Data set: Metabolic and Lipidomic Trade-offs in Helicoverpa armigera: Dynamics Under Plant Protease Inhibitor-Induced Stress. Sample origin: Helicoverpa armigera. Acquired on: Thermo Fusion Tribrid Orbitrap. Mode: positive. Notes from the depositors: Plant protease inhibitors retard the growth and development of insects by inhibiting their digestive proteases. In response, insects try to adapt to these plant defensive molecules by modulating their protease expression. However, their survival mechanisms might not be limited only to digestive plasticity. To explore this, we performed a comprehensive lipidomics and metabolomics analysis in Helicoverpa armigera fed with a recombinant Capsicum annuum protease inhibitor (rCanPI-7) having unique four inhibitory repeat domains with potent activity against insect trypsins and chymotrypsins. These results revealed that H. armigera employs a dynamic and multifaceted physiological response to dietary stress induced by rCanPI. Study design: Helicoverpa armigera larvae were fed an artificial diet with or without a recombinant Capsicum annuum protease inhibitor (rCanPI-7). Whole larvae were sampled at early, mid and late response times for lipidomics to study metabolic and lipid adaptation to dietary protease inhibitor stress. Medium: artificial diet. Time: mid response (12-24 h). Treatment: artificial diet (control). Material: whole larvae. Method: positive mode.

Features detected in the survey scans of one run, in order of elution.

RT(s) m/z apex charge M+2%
543 597.5098 1.3e5 1 -
543 941.5761 8.2e4 1 -
543 665.5477 7.7e4 - -
543 602.4632 5.0e4 - -
543 716.5682 5.0e4 - -
543 365.3052 4.9e4 - -
543 745.5865 4.4e4 - -
543 420.4050 4.3e4 - -
544 498.4885 8.9e5 1 6
544 820.6075 3.0e5 1 13
544 475.4303 6.6e4 - -
544 689.5229 6.0e4 - -
544 641.4909 5.9e4 - -
544 488.3948 4.7e4 - -
546 802.5392 9.4e5 1 15
546 569.4781 1.8e5 1 -
546 505.4254 1.2e5 1 -
546 493.4408 7.2e4 - -
546 824.5803 5.3e4 - -
546 501.4712 5.1e4 - -
546 533.4335 4.7e4 - -
546 528.4783 4.6e4 - -
548 591.4603 5.6e5 1 8
548 505.2903 1.3e5 1 -
548 611.4995 1.1e5 - -
548 467.1095 6.5e4 - -
548 707.4455 5.8e4 - -
548 582.4734 5.0e4 - -
548 824.5210 4.5e4 - -
550 557.4569 2.7e5 - -
550 507.4411 1.6e5 1 -
550 547.4341 1.6e5 1 -
550 610.4683 1.2e5 - -
550 640.5517 9.3e4 - -
550 354.3731 8.0e4 - -
550 542.4782 5.7e4 - -
550 547.5201 5.2e4 - -
550 522.3170 4.7e4 - -
550 692.8355 4.3e4 - -
552 742.5837 1.3e5 1 -
552 525.4518 1.0e5 1 -
552 780.4558 8.7e4 - -
552 452.4463 6.4e4 - -
552 357.3152 4.4e4 - -
552 546.4214 4.2e4 - -
554 407.3674 1.0e6 1 4
554 407.3884 6.9e5 1 -
554 629.4760 5.5e5 1 -
554 529.4366 4.6e5 1 13
554 637.5156 4.0e5 1 -
554 649.5160 2.9e5 1 -
554 595.4938 2.8e5 1 -
554 429.3705 2.8e5 1 -
554 442.4046 2.3e5 1 -
554 595.4121 2.1e5 1 -
554 758.4741 1.6e5 1 -
554 589.4834 1.4e5 - -
554 707.4956 1.1e5 1 -
554 339.3047 8.2e4 - -
554 667.4161 7.9e4 1 -
554 573.4302 7.8e4 - -
554 639.5324 7.5e4 - -
554 659.4979 7.4e4 - -
554 343.2996 7.2e4 - -
554 631.5278 6.3e4 - -
554 770.5338 5.6e4 - -
554 778.4967 5.4e4 - -
554 786.5664 5.3e4 - -
554 325.2889 5.0e4 - -
555 523.3552 1.1e6 1 6
555 702.5077 6.2e5 1 10
555 758.5342 6.0e5 1 10
555 800.5215 5.2e5 1 -
555 624.5204 4.8e5 1 -
555 540.4268 3.7e5 1 -
555 424.4151 1.5e5 1 -
555 516.4414 1.4e5 1 -
555 645.4706 1.0e5 1 -
555 599.4290 8.6e4 - -
555 868.5089 8.3e4 1 -
555 528.4391 7.5e4 - -
555 780.5177 7.2e4 - -
555 506.4568 6.9e4 - -
555 633.4498 6.2e4 - -
555 747.5386 6.0e4 - -
555 257.2264 5.3e4 - -
555 488.4464 5.3e4 - -
555 830.5549 5.3e4 - -
555 600.5567 5.2e4 - -
557 615.3686 3.0e5 - -
557 429.3511 1.1e5 - -
557 434.3065 1.0e5 - -
557 366.3732 6.1e4 - -
557 555.8560 6.0e4 - -
557 451.4261 5.8e4 - -
557 271.2420 5.1e4 - -
557 641.5552 4.7e4 - -
559 850.5450 5.5e5 1 12
559 407.2906 2.7e5 1 -
559 637.3507 5.5e4 - -
